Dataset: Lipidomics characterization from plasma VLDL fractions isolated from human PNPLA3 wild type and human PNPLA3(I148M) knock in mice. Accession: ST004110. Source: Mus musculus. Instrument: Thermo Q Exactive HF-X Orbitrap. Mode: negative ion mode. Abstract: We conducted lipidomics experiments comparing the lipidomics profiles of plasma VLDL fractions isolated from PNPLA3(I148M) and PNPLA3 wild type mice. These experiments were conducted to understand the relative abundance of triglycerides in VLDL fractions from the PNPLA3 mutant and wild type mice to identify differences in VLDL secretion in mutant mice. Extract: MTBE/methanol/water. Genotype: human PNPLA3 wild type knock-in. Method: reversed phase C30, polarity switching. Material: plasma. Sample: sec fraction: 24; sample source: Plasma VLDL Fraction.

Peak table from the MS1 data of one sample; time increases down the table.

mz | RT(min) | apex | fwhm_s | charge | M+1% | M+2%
248.8305 | 15.66 | 7.8e4 | 11 | - | - | -
245.9890 | 15.66 | 7.3e4 | 31 | - | - | -
249.1169 | 15.68 | 9.8e4 | 55 | - | - | -
372.1271 | 15.70 | 6.7e4 | 16 | - | - | -
311.1690 | 15.72 | 9.3e4 | 26 | - | - | -
357.1167 | 15.72 | 8.3e4 | 5 | - | - | -
250.1602 | 15.74 | 9.7e4 | 38 | - | - | -
726.5459 | 15.74 | 9.6e4 | 5 | - | - | -
534.9314 | 15.74 | 7.0e4 | 33 | - | - | -
427.9714 | 15.74 | 5.9e4 | 11 | - | - | -
224.9410 | 15.75 | 1.4e5 | 26 | - | - | -
390.8708 | 15.75 | 7.9e4 | 4 | - | - | -
840.9461 | 15.75 | 6.6e4 | 12 | - | - | -
685.5895 | 15.77 | 1.1e5 | 8 | - | - | -
386.1299 | 15.78 | 9.1e4 | 56 | - | - | -
249.0233 | 15.80 | 1.6e5 | 27 | - | - | -
816.6146 | 15.80 | 9.8e4 | 9 | - | - | -
1029.8727 | 15.80 | 8.7e4 | 8 | - | - | -
582.9084 | 15.80 | 8.2e4 | 30 | - | - | -
803.6305 | 15.81 | 2.5e5 | 10 | 1 | 54 | -
236.9298 | 15.81 | 1.7e5 | 21 | - | - | -
315.0820 | 15.81 | 8.4e4 | 39 | - | - | -
455.1517 | 15.83 | 1.0e5 | 56 | - | - | -
247.9835 | 15.83 | 9.1e4 | 11 | - | - | -
770.9610 | 15.84 | 1.1e5 | 34 | - | - | -
900.5960 | 15.86 | 1.4e5 | 13 | 1 | 53 | -
358.8993 | 15.86 | 1.0e5 | 13 | - | - | -
238.0077 | 15.87 | 9.0e4 | 49 | - | - | -
329.1584 | 15.87 | 7.5e4 | 32 | - | - | -
638.8131 | 15.87 | 6.7e4 | 17 | - | - | -
249.9639 | 15.89 | 1.8e5 | 46 | - | - | -
237.0757 | 15.90 | 9.8e4 | 33 | - | - | -
527.4674 | 15.90 | 9.5e4 | 11 | - | - | -
427.1564 | 15.90 | 7.6e4 | 18 | - | - | -
209.1542 | 15.90 | 7.1e4 | 11 | - | - | -
227.0280 | 15.90 | 7.1e4 | 11 | - | - | -
466.9448 | 15.90 | 7.0e4 | 12 | - | - | -
923.6493 | 15.92 | 1.0e5 | 8 | - | - | -
414.1247 | 15.92 | 8.3e4 | 42 | - | - | -
456.8980 | 15.92 | 6.9e4 | 11 | - | - | -
219.0983 | 15.92 | 6.3e4 | 12 | - | - | -
396.8914 | 15.93 | 1.1e5 | 16 | - | - | -
413.0906 | 15.93 | 9.5e4 | 22 | - | - | -
358.0866 | 15.93 | 7.8e4 | 53 | - | - | -
230.0977 | 15.93 | 6.0e4 | 11 | - | - | -
506.8723 | 15.93 | 6.0e4 | 6 | - | - | -
536.8638 | 15.94 | 1.1e5 | 29 | - | - | -
772.9580 | 15.94 | 8.9e4 | 6 | - | - | -
793.6297 | 15.94 | 8.3e4 | 7 | - | - | -
472.9358 | 15.94 | 7.9e4 | 18 | - | - | -
344.0909 | 15.94 | 7.9e4 | 18 | - | - | -
301.1150 | 15.94 | 7.4e4 | 7 | - | - | -
602.8537 | 15.94 | 6.5e4 | 17 | - | - | -
590.8978 | 15.94 | 5.9e4 | 20 | - | - | -
440.4199 | 15.94 | 5.8e4 | 8 | - | - | -
509.4940 | 15.96 | 1.2e5 | 9 | - | - | -
499.4360 | 15.96 | 1.0e5 | 13 | - | - | -
560.8765 | 15.96 | 7.8e4 | 12 | - | - | -
495.4789 | 15.96 | 7.5e4 | 10 | - | - | -
690.9554 | 15.96 | 7.5e4 | 8 | - | - | -
731.6233 | 15.96 | 7.0e4 | 5 | - | - | -
294.1791 | 15.96 | 6.4e4 | 11 | - | - | -
342.0531 | 15.96 | 6.1e4 | 15 | - | - | -
457.1672 | 15.97 | 8.4e4 | 11 | - | - | -
231.0486 | 15.97 | 5.9e4 | 11 | - | - | -
262.9896 | 15.99 | 8.9e4 | 85 | - | - | -
203.0599 | 15.99 | 7.0e4 | 10 | - | - | -
427.9715 | 15.99 | 6.8e4 | 5 | - | - | -
728.5612 | 16.00 | 2.0e5 | 7 | 1 | 33 | -
300.0816 | 16.00 | 9.2e4 | 26 | - | - | -
642.8071 | 16.00 | 7.5e4 | 29 | - | - | -
497.4581 | 16.00 | 6.3e4 | 4 | - | - | -
859.6282 | 16.00 | 5.8e4 | 8 | - | - | -
248.7295 | 16.02 | 1.1e5 | 8 | - | - | -
325.1844 | 16.02 | 9.4e4 | 64 | - | - | -
830.5936 | 16.03 | 6.4e4 | 6 | - | - | -
500.9066 | 16.05 | 8.0e4 | 19 | - | - | -
249.2145 | 16.05 | 7.6e4 | 11 | - | - | -
280.0899 | 16.06 | 1.2e5 | 129 | - | - | -
658.8193 | 16.06 | 8.4e4 | 35 | - | - | -
393.9436 | 16.06 | 7.1e4 | 7 | - | - | -
249.1183 | 16.08 | 9.4e4 | 31 | - | - | -
482.9574 | 16.08 | 8.9e4 | 23 | - | - | -
259.9358 | 16.08 | 7.5e4 | 38 | - | - | -
278.1108 | 16.08 | 6.6e4 | 5 | - | - | -
652.8283 | 16.09 | 1.1e5 | 22 | - | - | -
428.1014 | 16.09 | 6.7e4 | 18 | - | - | -
719.5864 | 16.09 | 6.3e4 | 7 | - | - | -
248.9368 | 16.12 | 1.5e5 | 12 | - | - | -
882.6236 | 16.12 | 9.2e4 | 11 | - | - | -
346.9973 | 16.12 | 8.8e4 | 34 | - | - | -
288.9364 | 16.12 | 7.2e4 | 17 | - | - | -
772.9569 | 16.12 | 6.3e4 | 7 | - | - | -
209.1541 | 16.14 | 8.7e4 | 18 | - | - | -
235.9192 | 16.14 | 7.6e4 | 12 | - | - | -
457.1670 | 16.14 | 6.5e4 | 8 | - | - | -
455.4111 | 16.14 | 6.3e4 | 17 | - | - | -
231.1101 | 16.15 | 8.1e4 | 64 | - | - | -
590.8981 | 16.15 | 7.5e4 | 6 | - | - | -
830.6491 | 16.16 | 2.5e5 | 9 | - | - | -
677.5455 | 16.16 | 1.2e5 | 9 | - | - | -
690.9552 | 16.18 | 6.6e4 | 5 | - | - | -
466.9443 | 16.18 | 5.8e4 | 8 | - | - | -
248.8268 | 16.19 | 8.8e4 | 16 | - | - | -
249.9638 | 16.21 | 1.7e5 | 27 | - | - | -
609.5580 | 16.21 | 1.3e5 | 8 | - | - | -
527.4664 | 16.21 | 9.6e4 | 15 | - | - | -
484.9549 | 16.21 | 9.1e4 | 17 | - | - | -
325.1844 | 16.21 | 8.6e4 | 35 | - | - | -
224.9434 | 16.22 | 1.3e5 | 22 | - | - | -
278.1109 | 16.24 | 7.6e4 | 17 | - | - | -
920.9516 | 16.24 | 6.1e4 | 4 | - | - | -
427.1564 | 16.24 | 5.8e4 | 9 | - | - | -
555.4987 | 16.25 | 7.2e4 | 7 | - | - | -
399.1501 | 16.25 | 6.3e4 | 6 | - | - | -
219.0983 | 16.27 | 7.7e4 | 6 | - | - | -
396.8914 | 16.27 | 7.6e4 | 17 | - | - | -
582.8817 | 16.27 | 6.7e4 | 26 | - | - | -
467.9485 | 16.27 | 5.9e4 | 8 | - | - | -
858.6235 | 16.28 | 1.4e5 | 14 | 1 | 76 | -
372.1271 | 16.28 | 9.3e4 | 43 | - | - | -
616.8702 | 16.28 | 7.6e4 | 16 | - | - | -
793.6289 | 16.28 | 7.0e4 | 13 | - | - | -
413.0904 | 16.28 | 6.7e4 | 11 | - | - | -
719.5880 | 16.28 | 6.5e4 | 6 | - | - | -
399.9598 | 16.28 | 6.1e4 | 5 | - | - | -
814.6016 | 16.30 | 1.0e5 | 16 | - | - | -
840.9459 | 16.30 | 9.9e4 | 52 | - | - | -
523.5095 | 16.30 | 7.9e4 | 14 | - | - | -
224.9395 | 16.31 | 1.4e5 | 20 | - | - | -
701.5847 | 16.31 | 1.1e5 | 26 | - | - | -
610.8426 | 16.31 | 9.1e4 | 48 | - | - | -
331.1128 | 16.31 | 7.6e4 | 13 | - | - | -
292.0901 | 16.31 | 7.2e4 | 12 | - | - | -
642.8066 | 16.31 | 6.1e4 | 13 | - | - | -
228.9052 | 16.33 | 1.3e5 | 16 | - | - | -
534.9314 | 16.33 | 6.4e4 | 14 | - | - | -
378.9187 | 16.34 | 2.1e5 | 80 | - | - | -
218.0780 | 16.34 | 8.0e4 | 31 | - | - | -
227.0281 | 16.36 | 9.2e4 | 21 | - | - | -
208.0725 | 16.39 | 1.0e5 | 17 | - | - | -
770.9608 | 16.39 | 8.0e4 | 10 | - | - | -
249.2142 | 16.39 | 7.3e4 | 12 | - | - | -
248.8295 | 16.40 | 1.2e5 | 24 | - | - | -
527.4672 | 16.40 | 1.0e5 | 7 | - | - | -
306.9193 | 16.40 | 8.4e4 | 29 | - | - | -
640.8100 | 16.40 | 7.5e4 | 31 | - | - | -
209.1542 | 16.40 | 6.7e4 | 18 | - | - | -
239.9027 | 16.40 | 5.9e4 | 15 | - | - | -
248.9366 | 16.41 | 1.7e5 | 13 | - | - | -
300.0815 | 16.41 | 7.3e4 | 38 | - | - | -
690.9553 | 16.41 | 7.2e4 | 8 | - | - | -
346.9975 | 16.43 | 1.0e5 | 11 | - | - | -
285.9091 | 16.43 | 9.7e4 | 64 | - | - | -
560.8760 | 16.43 | 8.3e4 | 9 | - | - | -
329.1583 | 16.43 | 7.5e4 | 18 | - | - | -
399.9601 | 16.43 | 6.1e4 | 5 | - | - | -
467.9486 | 16.44 | 8.7e4 | 13 | - | - | -
325.9552 | 16.46 | 6.7e4 | 11 | - | - | -
555.4980 | 16.47 | 7.8e4 | 10 | - | - | -
247.7947 | 16.49 | 9.2e4 | 54 | - | - | -
344.0909 | 16.49 | 6.4e4 | 8 | - | - | -
250.1600 | 16.50 | 9.3e4 | 24 | - | - | -
203.0599 | 16.50 | 7.0e4 | 12 | - | - | -
317.9655 | 16.50 | 6.6e4 | 13 | - | - | -
216.1178 | 16.52 | 9.1e4 | 107 | - | - | -
315.0820 | 16.52 | 8.6e4 | 13 | - | - | -
239.9028 | 16.52 | 6.1e4 | 9 | - | - | -
357.1161 | 16.53 | 9.0e4 | 14 | - | - | -
264.9343 | 16.53 | 7.6e4 | 4 | - | - | -
228.9055 | 16.53 | 7.3e4 | 5 | - | - | -
371.9018 | 16.53 | 7.2e4 | 9 | - | - | -
396.8915 | 16.53 | 6.8e4 | 6 | - | - | -
642.8069 | 16.53 | 6.6e4 | 20 | - | - | -
731.6228 | 16.55 | 9.8e4 | 15 | - | - | -
249.1188 | 16.55 | 8.9e4 | 29 | - | - | -
756.9449 | 16.55 | 8.4e4 | 22 | - | - | -
262.9895 | 16.55 | 7.9e4 | 15 | - | - | -
230.0976 | 16.55 | 6.6e4 | 15 | - | - | -
582.9087 | 16.55 | 6.2e4 | 19 | - | - | -
414.1246 | 16.56 | 7.9e4 | 13 | - | - | -
415.9244 | 16.58 | 8.0e4 | 6 | - | - | -
523.5095 | 16.58 | 6.9e4 | 10 | - | - | -
301.5275 | 16.58 | 6.1e4 | 10 | - | - | -
346.9973 | 16.59 | 1.1e5 | 10 | - | - | -
248.7300 | 16.61 | 1.2e5 | 26 | - | - | -
468.4508 | 16.61 | 8.9e4 | 13 | - | - | -
582.8816 | 16.61 | 7.5e4 | 7 | - | - | -
550.9446 | 16.62 | 7.0e4 | 16 | - | - | -
427.1565 | 16.62 | 6.2e4 | 8 | - | - | -
802.5763 | 16.63 | 2.0e5 | 7 | 1 | 58 | -
554.8737 | 16.63 | 1.0e5 | 68 | - | - | -
397.3687 | 16.63 | 6.4e4 | 5 | - | - | -
817.6450 | 16.65 | 1.2e5 | 13 | 1 | 76 | -
658.8189 | 16.66 | 6.2e4 | 14 | - | - | -
285.9091 | 16.68 | 8.2e4 | 17 | - | - | -
413.0906 | 16.68 | 7.9e4 | 26 | - | - | -
709.6475 | 16.69 | 1.1e5 | 41 | - | - | -
231.0483 | 16.69 | 6.5e4 | 13 | - | - | -
780.5925 | 16.71 | 1.1e5 | 4 | - | - | -
372.1270 | 16.71 | 8.3e4 | 22 | - | - | -
248.8262 | 16.71 | 7.3e4 | 4 | - | - | -
224.9412 | 16.74 | 1.5e5 | 22 | - | - | -
701.5849 | 16.74 | 7.4e4 | 20 | - | - | -
288.9363 | 16.74 | 7.0e4 | 21 | - | - | -
266.9103 | 16.75 | 9.4e4 | 14 | - | - | -
260.9161 | 16.75 | 5.8e4 | 5 | - | - | -
484.9548 | 16.77 | 1.1e5 | 19 | - | - | -
208.0725 | 16.78 | 7.6e4 | 46 | - | - | -
329.1583 | 16.80 | 9.6e4 | 11 | - | - | -
371.9015 | 16.80 | 9.2e4 | 9 | - | - | -
582.8819 | 16.80 | 7.3e4 | 6 | - | - | -
317.9655 | 16.80 | 6.5e4 | 14 | - | - | -
393.9432 | 16.80 | 6.0e4 | 8 | - | - | -
843.6605 | 16.83 | 1.5e5 | 13 | - | - | -
304.1265 | 16.83 | 8.1e4 | 8 | - | - | -
301.5252 | 16.83 | 6.0e4 | 8 | - | - | -
362.9413 | 16.84 | 9.3e4 | 28 | - | - | -
249.2142 | 16.84 | 9.2e4 | 14 | - | - | -
260.9160 | 16.86 | 6.0e4 | 13 | - | - | -
212.9106 | 16.87 | 2.5e5 | 5 | - | - | -
228.9053 | 16.87 | 1.7e5 | 7 | - | - | -
920.9513 | 16.87 | 7.9e4 | 8 | - | - | -
554.8740 | 16.90 | 8.8e4 | 19 | - | - | -
292.0902 | 16.90 | 8.0e4 | 36 | - | - | -
439.8891 | 16.90 | 6.5e4 | 9 | - | - | -
248.9364 | 16.92 | 1.4e5 | 9 | - | - | -
467.4475 | 16.93 | 1.9e5 | 57 | - | - | -
778.5761 | 16.93 | 1.7e5 | 5 | 1 | 46 | -
425.4002 | 16.93 | 8.1e4 | 10 | - | - | -
840.9455 | 16.93 | 7.7e4 | 8 | - | - | -
219.0984 | 16.93 | 7.0e4 | 8 | - | - | -
537.5260 | 16.95 | 7.8e4 | 20 | - | - | -
602.8540 | 16.95 | 6.7e4 | 23 | - | - | -
550.8809 | 16.96 | 1.2e5 | 14 | - | - | -
719.5877 | 16.96 | 9.0e4 | 9 | - | - | -
386.1298 | 16.96 | 7.9e4 | 19 | - | - | -
528.4699 | 16.96 | 6.1e4 | 5 | - | - | -
610.8429 | 16.99 | 9.4e4 | 41 | - | - | -
993.6525 | 17.01 | 1.4e5 | 6 | 1 | 46 | -
793.6296 | 17.01 | 8.9e4 | 19 | - | - | -
346.9975 | 17.01 | 7.9e4 | 9 | - | - | -
427.1563 | 17.01 | 6.6e4 | 6 | - | - | -
511.4737 | 17.02 | 1.3e5 | 64 | - | - | -
730.5803 | 17.02 | 9.2e4 | 9 | - | - | -
413.0905 | 17.02 | 9.0e4 | 23 | - | - | -
262.9895 | 17.02 | 8.0e4 | 46 | - | - | -
583.5304 | 17.02 | 6.9e4 | 5 | - | - | -
457.1671 | 17.02 | 6.6e4 | 8 | - | - | -
301.5253 | 17.02 | 6.3e4 | 11 | - | - | -
482.9576 | 17.04 | 9.1e4 | 35 | - | - | -
560.8772 | 17.04 | 6.4e4 | 10 | - | - | -
313.0468 | 17.04 | 5.8e4 | 10 | - | - | -
224.9395 | 17.05 | 1.3e5 | 12 | - | - | -
797.6525 | 17.05 | 1.1e5 | 11 | - | - | -
306.9194 | 17.05 | 9.3e4 | 26 | - | - | -
203.0599 | 17.05 | 7.3e4 | 8 | - | - | -
590.8982 | 17.05 | 7.0e4 | 16 | - | - | -
358.0866 | 17.07 | 8.4e4 | 94 | - | - | -
455.4113 | 17.07 | 8.3e4 | 20 | - | - | -
218.0780 | 17.07 | 7.6e4 | 30 | - | - | -
278.1110 | 17.08 | 9.7e4 | 20 | - | - | -
652.8288 | 17.08 | 9.2e4 | 33 | - | - | -
427.1564 | 17.11 | 8.1e4 | 17 | - | - | -
761.6405 | 17.11 | 6.6e4 | 4 | - | - | -
731.6213 | 17.12 | 9.4e4 | 31 | - | - | -
703.5916 | 17.12 | 8.2e4 | 6 | - | - | -
497.4588 | 17.12 | 7.3e4 | 10 | - | - | -
1029.8721 | 17.12 | 6.4e4 | 5 | - | - | -
356.9013 | 17.14 | 1.2e5 | 17 | - | - | -
288.9366 | 17.14 | 1.0e5 | 14 | - | - | -
285.9092 | 17.14 | 8.8e4 | 13 | - | - | -
250.1600 | 17.14 | 7.9e4 | 35 | - | - | -
367.9073 | 17.14 | 7.8e4 | 7 | - | - | -
414.1247 | 17.15 | 1.0e5 | 21 | - | - | -
690.9555 | 17.15 | 9.0e4 | 34 | - | - | -
273.1206 | 17.15 | 7.9e4 | 6 | - | - | -
840.9466 | 17.17 | 8.0e4 | 8 | - | - | -
231.0486 | 17.17 | 7.6e4 | 27 | - | - | -
262.1237 | 17.17 | 7.2e4 | 6 | - | - | -
860.6407 | 17.17 | 5.8e4 | 15 | - | - | -
248.9972 | 17.18 | 2.5e5 | 12 | - | - | -
248.8290 | 17.18 | 1.1e5 | 32 | - | - | -
301.1152 | 17.20 | 1.1e5 | 51 | - | - | -
287.0695 | 17.20 | 9.8e4 | 61 | - | - | -
230.0973 | 17.20 | 9.4e4 | 9 | - | - | -
472.9359 | 17.21 | 9.8e4 | 10 | - | - | -
701.5854 | 17.21 | 8.7e4 | 68 | - | - | -
468.4509 | 17.21 | 8.0e4 | 24 | - | - | -
253.0893 | 17.21 | 6.3e4 | 8 | - | - | -
249.9638 | 17.23 | 2.1e5 | 53 | - | - | -
899.6495 | 17.23 | 1.7e5 | 11 | 1 | 73 | -
342.0535 | 17.23 | 9.3e4 | 18 | - | - | -
248.9493 | 17.24 | 2.5e5 | 11 | - | - | -
228.9053 | 17.24 | 1.7e5 | 7 | - | - | -
209.1542 | 17.24 | 9.1e4 | 30 | - | - | -
454.4355 | 17.24 | 7.1e4 | 10 | - | - | -
719.5871 | 17.24 | 6.5e4 | 7 | - | - | -
427.9717 | 17.26 | 8.1e4 | 23 | - | - | -
241.0945 | 17.26 | 5.8e4 | 7 | - | - | -
224.9427 | 17.27 | 1.5e5 | 23 | - | - | -
555.4985 | 17.27 | 1.1e5 | 36 | - | - | -
301.5256 | 17.27 | 7.3e4 | 21 | - | - | -
266.9102 | 17.29 | 9.0e4 | 24 | - | - | -
249.2139 | 17.29 | 8.3e4 | 11 | - | - | -
203.0601 | 17.29 | 6.4e4 | 7 | - | - | -
208.0493 | 17.29 | 6.4e4 | 6 | - | - | -
311.0477 | 17.29 | 6.0e4 | 9 | - | - | -
248.9367 | 17.30 | 2.1e5 | 22 | - | - | -
315.0820 | 17.30 | 8.6e4 | 27 | - | - | -
756.5922 | 17.32 | 1.3e5 | 7 | - | - | -
249.1190 | 17.33 | 9.1e4 | 26 | - | - | -
793.6281 | 17.33 | 8.1e4 | 4 | - | - | -
428.1017 | 17.33 | 7.2e4 | 19 | - | - | -
770.9613 | 17.36 | 1.0e5 | 34 | - | - | -
399.9602 | 17.36 | 6.5e4 | 26 | - | - | -
642.8069 | 17.36 | 6.2e4 | 6 | - | - | -
756.9454 | 17.37 | 1.2e5 | 68 | - | - | -
273.1205 | 17.37 | 8.7e4 | 13 | - | - | -
571.8936 | 17.37 | 6.8e4 | 8 | - | - | -
362.8760 | 17.39 | 1.6e5 | 16 | - | - | -
247.9831 | 17.39 | 1.2e5 | 8 | - | - | -
250.1601 | 17.39 | 1.0e5 | 26 | - | - | -
225.8970 | 17.39 | 7.7e4 | 15 | - | - | -
396.8915 | 17.40 | 9.8e4 | 57 | - | - | -
859.6861 | 17.40 | 8.8e4 | 17 | - | - | -
346.9973 | 17.40 | 7.7e4 | 26 | - | - | -
285.9094 | 17.40 | 6.8e4 | 7 | - | - | -
455.1517 | 17.42 | 1.0e5 | 44 | - | - | -
245.9889 | 17.42 | 6.5e4 | 28 | - | - | -
235.9192 | 17.43 | 8.6e4 | 52 | - | - | -
288.9365 | 17.43 | 6.6e4 | 22 | - | - | -
814.6021 | 17.45 | 1.2e5 | 28 | - | - | -
232.9318 | 17.45 | 1.2e5 | 91 | - | - | -
482.9572 | 17.45 | 9.0e4 | 10 | - | - | -
920.9521 | 17.45 | 7.6e4 | 19 | - | - | -
239.9028 | 17.45 | 7.0e4 | 24 | - | - | -
248.8299 | 17.46 | 9.8e4 | 32 | - | - | -
583.5302 | 17.46 | 8.0e4 | 18 | - | - | -
249.1152 | 17.48 | 7.1e4 | 7 | - | - | -
637.5891 | 17.48 | 6.2e4 | 5 | - | - | -
386.1299 | 17.52 | 9.5e4 | 11 | - | - | -
375.1640 | 17.52 | 7.6e4 | 16 | - | - | -
582.8823 | 17.52 | 6.2e4 | 23 | - | - | -
705.5772 | 17.52 | 6.1e4 | 4 | - | - | -
228.9052 | 17.54 | 1.3e5 | 11 | - | - | -
624.8597 | 17.54 | 1.1e5 | 5 | - | - | -
329.1584 | 17.54 | 9.5e4 | 44 | - | - | -
372.1271 | 17.54 | 8.1e4 | 26 | - | - | -
793.6291 | 17.54 | 6.0e4 | 11 | - | - | -
231.0484 | 17.55 | 9.2e4 | 33 | - | - | -
550.9451 | 17.55 | 8.2e4 | 56 | - | - | -
264.9344 | 17.57 | 8.7e4 | 18 | - | - | -
374.9064 | 17.58 | 7.6e4 | 13 | - | - | -
315.0820 | 17.59 | 8.4e4 | 15 | - | - | -
342.0531 | 17.59 | 7.6e4 | 9 | - | - | -
292.0899 | 17.59 | 6.3e4 | 6 | - | - | -
224.9395 | 17.61 | 1.4e5 | 25 | - | - | -
840.9460 | 17.61 | 1.0e5 | 60 | - | - | -
249.1193 | 17.61 | 8.6e4 | 11 | - | - | -
209.9264 | 17.61 | 6.0e4 | 12 | - | - | -
652.8289 | 17.62 | 9.7e4 | 8 | - | - | -
457.1670 | 17.62 | 6.7e4 | 7 | - | - | -
772.9579 | 17.62 | 5.9e4 | 8 | - | - | -
481.4634 | 17.64 | 2.2e5 | 103 | - | - | -
248.9305 | 17.64 | 7.7e4 | 18 | - | - | -
229.1079 | 17.64 | 5.8e4 | 7 | - | - | -
247.7949 | 17.65 | 1.0e5 | 38 | - | - | -
550.8804 | 17.65 | 9.3e4 | 46 | - | - | -
230.0976 | 17.65 | 8.0e4 | 33 | - | - | -
983.8408 | 17.67 | 1.4e5 | 5 | - | - | -
470.9394 | 17.68 | 1.1e5 | 39 | - | - | -
427.9715 | 17.68 | 7.0e4 | 13 | - | - | -
331.1125 | 17.70 | 9.9e4 | 11 | - | - | -
468.4508 | 17.70 | 7.9e4 | 18 | - | - | -
244.1065 | 17.71 | 6.7e4 | 11 | - | - | -
248.7298 | 17.73 | 1.2e5 | 36 | - | - | -
624.8599 | 17.73 | 6.8e4 | 8 | - | - | -
758.9420 | 17.73 | 6.7e4 | 9 | - | - | -
249.2141 | 17.74 | 1.0e5 | 11 | - | - | -
514.8937 | 17.74 | 1.0e5 | 22 | - | - | -
652.8281 | 17.74 | 8.7e4 | 6 | - | - | -
920.9524 | 17.74 | 7.2e4 | 5 | - | - | -
414.1246 | 17.76 | 8.6e4 | 18 | - | - | -
357.1167 | 17.76 | 7.5e4 | 18 | - | - | -
552.9421 | 17.76 | 7.5e4 | 9 | - | - | -
472.9361 | 17.76 | 6.9e4 | 12 | - | - | -
313.0467 | 17.76 | 5.9e4 | 22 | - | - | -
266.9104 | 17.77 | 8.0e4 | 10 | - | - | -
304.1264 | 17.77 | 6.0e4 | 8 | - | - | -
386.1300 | 17.77 | 5.8e4 | 6 | - | - | -
257.1253 | 17.78 | 9.2e4 | 8 | - | - | -
219.0984 | 17.78 | 7.5e4 | 20 | - | - | -
427.9716 | 17.78 | 7.3e4 | 7 | - | - | -
793.6291 | 17.80 | 7.1e4 | 13 | - | - | -
743.5956 | 17.80 | 6.1e4 | 16 | - | - | -
287.0694 | 17.81 | 9.0e4 | 27 | - | - | -
241.0946 | 17.81 | 6.0e4 | 33 | - | - | -
551.5412 | 17.81 | 5.9e4 | 7 | - | - | -
538.9263 | 17.83 | 1.0e5 | 113 | - | - | -
